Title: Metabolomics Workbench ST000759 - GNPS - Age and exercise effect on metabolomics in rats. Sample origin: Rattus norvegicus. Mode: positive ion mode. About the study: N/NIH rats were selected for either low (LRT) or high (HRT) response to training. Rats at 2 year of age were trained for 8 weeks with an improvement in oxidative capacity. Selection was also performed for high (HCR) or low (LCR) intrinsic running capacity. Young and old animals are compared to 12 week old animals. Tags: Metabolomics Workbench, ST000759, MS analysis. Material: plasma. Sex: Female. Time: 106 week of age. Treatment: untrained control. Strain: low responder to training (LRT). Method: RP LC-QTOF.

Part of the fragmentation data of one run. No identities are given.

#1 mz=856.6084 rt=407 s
651.531:8
673.516:79
797.507:100

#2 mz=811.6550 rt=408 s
86.098:4
125.000:10
184.072:100
184.962:4
185.075:38
524.371:3
525.371:4
809.013:19

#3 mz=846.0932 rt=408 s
184.073:36
506.370:5
674.508:11
758.570:6
782.547:7
786.581:12
787.598:100
797.503:16
798.506:7
798.522:14
810.584:10
811.595:64
832.560:10
832.602:16
833.565:24
834.539:6
834.600:81
835.596:80

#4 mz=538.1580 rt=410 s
147.065:7
149.062:3
264.268:7
281.050:29
282.052:14
283.047:38
326.964:3
327.967:2
328.962:10
341.017:2
343.016:7
415.038:3
416.035:2
417.036:17
505.104:30
520.509:14
521.137:25
538.164:100

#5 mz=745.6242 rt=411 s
184.073:30
603.531:1
604.536:14
745.616:100

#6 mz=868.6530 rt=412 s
184.073:10
810.601:100
868.654:23

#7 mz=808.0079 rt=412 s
184.073:42
185.076:5
786.596:70
787.601:100
788.602:46

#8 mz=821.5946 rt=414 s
184.072:36
185.074:3
649.515:14
749.493:2
773.504:19
786.597:8
787.603:6
788.611:6
808.575:11
809.577:8
810.595:100
811.594:6
813.609:3

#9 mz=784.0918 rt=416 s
125.001:4
184.072:100
185.077:6
758.559:2
758.577:3
760.574:3
780.554:7
781.551:6
782.574:4

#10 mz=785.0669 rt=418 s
86.099:2
124.998:3
184.073:100
185.077:7
504.344:4
577.511:4
599.498:5
604.534:3
723.486:7
724.493:5
724.520:3
760.583:20
761.592:19
782.558:24
785.068:49

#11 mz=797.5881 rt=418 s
184.073:61
502.328:2
625.516:10
628.540:3
656.561:2
749.509:13
786.598:100
787.600:3

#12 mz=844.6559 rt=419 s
184.073:10
786.598:100
844.652:19

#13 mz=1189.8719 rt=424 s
534.532:3
535.535:3
552.550:5
574.517:52
575.519:42
636.448:3
637.477:84
638.480:100
784.560:6
786.565:3
786.595:3
786.621:3
787.614:7
808.586:9
809.593:4
1130.025:4
1159.845:5
1189.874:60

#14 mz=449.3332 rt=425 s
59.062:65
350.339:7
449.337:100

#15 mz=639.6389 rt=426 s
88.113:54
264.268:7
516.510:2
534.522:20
552.534:8
639.638:100

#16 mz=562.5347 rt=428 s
88.112:2
89.061:3
133.084:4
159.081:4
195.124:31
201.092:6
363.310:5
377.326:2
517.460:88
527.447:22
545.453:4
562.538:100

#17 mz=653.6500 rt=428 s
102.128:45
264.268:31
265.272:15
266.275:7
268.264:2
282.280:5
284.273:2
504.508:4
516.515:8
518.517:4
534.524:57
535.530:27
536.531:57
552.537:26
553.540:11
554.541:22
618.503:2
653.652:100

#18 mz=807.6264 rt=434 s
184.073:15
185.077:2
579.532:47
624.565:8
720.552:35
748.559:15
762.596:2
763.603:1
804.995:1
807.632:100

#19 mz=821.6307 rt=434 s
184.073:15
185.075:2
579.532:4
720.552:4
762.598:9
763.601:100
821.634:62

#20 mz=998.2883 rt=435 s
221.079:1
223.065:2
267.001:1
281.051:5
297.082:1
341.017:5
355.071:14
371.101:17
429.087:11
445.119:9
503.104:6
519.136:2
577.123:1
720.537:1
784.566:1
963.239:10
981.558:2
998.285:100

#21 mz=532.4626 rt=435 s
55.021:3
89.006:3
115.022:5
143.016:33
161.027:4
329.215:41
347.224:3
515.413:100

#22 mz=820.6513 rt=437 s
184.074:18
762.601:100

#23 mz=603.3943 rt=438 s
88.114:100
89.117:22
223.052:5
265.280:4
271.210:6
279.121:16
335.177:11
418.263:10
601.372:9

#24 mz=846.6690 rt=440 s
184.073:11
788.612:100
846.662:24

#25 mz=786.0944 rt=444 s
125.001:2
184.073:100
580.535:3
602.521:8
726.511:9
762.607:4
767.639:4
784.581:7

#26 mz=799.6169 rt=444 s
184.073:100
391.284:5
392.289:4
627.524:3
751.522:5
781.651:4
788.612:42

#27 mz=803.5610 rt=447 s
184.073:6
413.267:100
796.638:2

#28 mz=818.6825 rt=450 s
184.074:27
185.078:3
186.077:3
620.601:4
635.520:3
635.539:5
638.608:26
656.617:67
758.504:10
759.530:30
759.598:6
760.586:100
814.639:4
815.653:4

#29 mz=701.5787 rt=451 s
59.063:11
184.076:2
311.144:2
311.164:1
311.248:1
383.343:1
428.357:1
603.527:1
616.477:1
616.508:6
666.584:1
684.393:1
689.511:1
701.580:100

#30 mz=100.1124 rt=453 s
53.042:3
55.057:100
58.067:3
83.087:71
100.114:91

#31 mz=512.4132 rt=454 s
89.060:6
133.085:9
177.112:7
221.144:2
256.268:3
283.163:2
283.262:3
327.200:37
407.340:1
430.241:1
467.507:2
495.395:10
495.470:1
495.505:1
512.417:100

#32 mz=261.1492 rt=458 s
98.976:100
98.990:14
99.979:62
140.003:12
141.001:56
141.041:31
159.029:9
160.029:9
160.040:4
179.119:19
201.009:10
201.057:20
201.066:15

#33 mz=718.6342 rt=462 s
83.089:4
100.112:100
184.073:79
185.073:6
319.187:8
369.357:6
577.571:6
658.487:12
701.494:10
701.526:6

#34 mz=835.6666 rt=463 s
652.597:11
776.590:22
832.996:1
835.661:100

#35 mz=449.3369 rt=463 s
59.063:62
350.341:3
391.217:1
410.323:2
419.327:5
449.336:100

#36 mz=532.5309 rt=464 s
89.005:3
89.061:6
115.022:5
133.085:4
143.016:31
151.096:33
277.215:3
329.214:39
333.300:5
347.222:4
403.238:4
515.354:8
515.413:100
532.529:76

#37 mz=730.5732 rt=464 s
149.137:1
184.075:2
265.250:2
311.239:1
311.265:2
339.290:29
392.289:15
420.329:1
462.287:4
462.311:2
466.338:1
589.559:10
712.562:3
730.568:100

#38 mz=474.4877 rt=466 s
59.062:3
63.046:2
85.097:3
89.061:15
107.071:35
162.951:4
165.094:10
275.257:25
289.290:14
413.266:7
413.814:12
414.265:27
414.315:62
426.313:2
457.395:7
457.457:44
474.493:100

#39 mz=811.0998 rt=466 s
86.096:4
125.006:4
184.073:97
185.077:5
264.269:10
612.603:9
626.583:13
627.560:11
627.588:42
630.623:23
750.541:4
751.524:7
751.579:100
784.580:5
785.587:4
786.600:20
792.671:50
808.587:13

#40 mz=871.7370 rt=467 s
184.073:14
813.683:100
871.736:20

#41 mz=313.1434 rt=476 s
57.035:3
57.072:6
65.041:4
69.071:2
71.087:2
83.084:2
88.115:3
91.055:63
95.084:3
145.134:3
149.024:100
205.086:23
239.240:3
257.245:3
257.257:3
271.158:3
296.191:3
313.146:38

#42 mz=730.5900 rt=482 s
59.060:1
162.943:1
184.073:3
184.089:1
311.261:1
339.284:2
383.306:2
392.298:1
411.309:1
420.324:3
528.436:1
542.325:1
638.563:1
645.532:3
713.481:1
728.247:2
730.587:100

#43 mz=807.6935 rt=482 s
184.072:3
594.617:1
624.624:6
643.527:1
666.596:1
748.500:1
748.615:19
807.690:100

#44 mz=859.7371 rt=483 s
184.072:18
801.681:100
823.660:2
859.729:32

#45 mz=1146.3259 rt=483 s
281.052:4
341.015:3
355.070:9
371.098:12
429.093:9
445.118:7
503.098:4
519.142:3
823.654:8
823.682:3
824.658:3
824.681:2
835.683:2
836.160:2
1095.234:1
1111.280:11
1111.318:4
1146.324:100

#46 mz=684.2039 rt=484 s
73.048:1
147.065:1
207.032:3
221.085:5
266.999:2
281.050:4
295.102:2
324.987:1
341.017:20
355.070:12
400.981:2
429.088:30
445.121:1
475.003:1
489.056:1
684.202:100

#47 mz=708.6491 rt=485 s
88.113:58
89.114:2
413.269:6
495.257:2
495.274:9
551.329:7
551.346:4
602.583:3
603.582:8
607.375:9
607.397:4
621.627:4
650.642:2
663.456:37
667.242:4
690.617:9
691.472:4
708.652:100

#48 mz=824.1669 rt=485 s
600.608:2
618.625:3
640.599:74
641.603:11
764.589:100
765.594:24
824.165:17

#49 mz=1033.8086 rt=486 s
413.264:24
643.525:100
1033.799:43

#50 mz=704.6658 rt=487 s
59.062:12
184.077:4
185.079:1
262.267:2
369.346:1
370.358:1
628.605:3
644.403:1
646.622:2
704.663:100

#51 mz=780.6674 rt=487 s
146.984:1
184.075:2
252.264:1
264.268:11
282.279:2
575.504:2
588.610:1
597.481:5
600.609:6
602.619:4
618.613:3
721.478:8
727.617:1
737.543:2
745.623:2
745.650:1
778.054:1
780.672:100

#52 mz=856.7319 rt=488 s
184.073:10
658.650:9
673.518:53
676.659:28
694.673:100
761.505:61
773.542:28
780.657:12
791.554:50
797.508:80
798.692:8
820.658:12
820.684:10
821.585:10
821.641:10
823.673:9
824.661:13
839.633:9

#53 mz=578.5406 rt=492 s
58.076:2
102.129:2
163.110:1
191.101:6
192.113:5
462.400:7
517.454:3
518.441:4
518.463:14
518.482:6
561.462:1
561.511:13
578.538:100

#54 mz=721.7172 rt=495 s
59.063:20
88.114:11
135.117:4
147.118:4
161.131:4
184.071:6
259.241:4
317.217:5
369.349:59
370.355:73
579.525:7
580.540:100
604.600:6
616.603:4
622.617:4
686.539:6
686.565:12
721.714:41

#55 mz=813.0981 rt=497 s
184.073:2
252.269:2
264.268:34
282.280:3
614.624:12
616.640:3
632.633:45
650.643:5
794.686:100
795.693:5

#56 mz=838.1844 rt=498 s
654.615:70
655.619:12
778.606:100
779.610:28
838.182:23

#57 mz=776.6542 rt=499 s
184.073:16
591.347:2
635.605:1
759.544:1
776.648:100

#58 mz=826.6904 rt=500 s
184.072:24
436.339:3
646.642:3
654.615:14
767.494:2
767.587:2
778.601:25
808.707:7
815.697:100
816.701:2

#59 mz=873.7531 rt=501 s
184.073:15
786.596:12
815.698:100
873.747:31

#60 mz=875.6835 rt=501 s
184.072:16
185.077:3
529.856:3
602.528:5
654.601:3
692.600:4
713.680:7
774.608:4
778.603:11
787.599:5
788.615:44
816.113:6
816.594:12
816.699:14
817.704:100
837.681:35
844.661:4
845.661:23

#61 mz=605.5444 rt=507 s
121.098:1
215.135:1
236.237:1
252.269:3
253.270:2
264.269:18
265.271:15
271.204:2
279.112:3
279.131:1
282.281:2
283.154:1
283.285:2
335.179:3
575.604:2
587.576:2
587.604:6
605.550:100

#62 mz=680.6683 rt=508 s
59.063:7
439.211:2
495.265:9
551.327:11
603.531:2
604.594:3
607.385:17
645.596:2
662.638:3
662.669:2
663.450:71
680.665:100

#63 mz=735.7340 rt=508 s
88.113:25
184.073:1
264.271:3
282.273:1
612.601:1
630.618:15
648.626:8
733.408:1
735.733:100

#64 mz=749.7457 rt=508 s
100.110:6
102.129:35
184.074:5
264.276:5
430.331:6
608.601:11
630.624:12
631.608:4
631.631:10
632.617:31
648.612:7
648.638:6
649.635:3
650.638:12
689.483:3
689.558:6
732.627:6
749.747:100

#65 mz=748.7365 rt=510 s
100.114:8
101.108:4
184.074:13
262.251:11
263.258:12
264.266:11
369.350:8
370.350:4
432.353:3
601.600:3
607.593:8
613.622:8
629.540:4
630.615:13
631.618:100
648.619:14
649.634:37
731.639:4

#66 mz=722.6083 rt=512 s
147.116:2
161.131:3
282.281:4
301.214:5
319.225:8
369.350:100
581.545:3
669.560:2
687.572:13
704.601:2
705.498:3
722.600:69

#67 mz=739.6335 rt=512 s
59.062:3
88.110:2
282.266:3
282.277:5
369.351:3
370.350:4
413.269:4
433.282:2
556.505:8
614.753:4
680.490:11
680.511:5
704.575:13
704.590:4
722.509:8
722.630:4
727.534:3
739.628:100

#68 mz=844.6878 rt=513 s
184.073:11
219.175:1
243.078:2
299.141:1
351.136:3
407.196:2
463.253:1
577.513:1
589.398:1
645.463:2
668.621:1
778.605:1
784.567:1
786.595:1
792.620:1
827.666:12
837.682:5
844.677:100

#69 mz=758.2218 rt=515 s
147.065:2
184.073:2
207.031:1
221.084:3
266.998:1
281.051:16
295.103:1
326.964:1
341.018:7
355.070:5
415.036:5
429.088:8
503.106:12
758.221:100

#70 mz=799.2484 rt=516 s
59.063:8
149.023:4
150.026:1
167.034:2
184.074:3
279.155:1
391.284:11
392.286:12
408.312:1
654.611:1
670.606:1
739.474:2
739.567:1
759.570:1
762.602:1
764.521:1
782.548:2
799.248:100

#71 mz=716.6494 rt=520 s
88.110:1
356.974:1
369.346:2
397.369:3
443.251:1
609.250:1
658.612:23
681.495:2
681.592:1
698.660:1
698.823:1
699.566:1
699.610:1
699.659:1
716.650:100

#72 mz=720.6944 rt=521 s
59.062:15
161.134:2
184.074:6
253.256:2
313.145:4
317.211:6
335.222:9
369.353:54
371.355:2
579.534:100
619.619:4
644.632:8
656.636:4
685.553:2
685.684:4
702.676:6
703.562:15

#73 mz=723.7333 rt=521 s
88.113:28
161.133:1
264.269:2
301.217:1
319.226:2
320.230:1
337.240:1
369.352:21
370.355:29
600.608:1
618.615:16
636.628:6
663.452:2
670.565:2
688.571:3
706.501:2
706.584:2
723.733:100

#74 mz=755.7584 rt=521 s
88.113:15
184.074:3
365.143:3
451.513:3
452.532:4
453.351:2
454.368:4
467.372:1
468.374:2
481.382:3
482.394:5
580.534:9
611.878:6
650.648:4
668.649:14
695.532:2
695.579:2
755.757:100
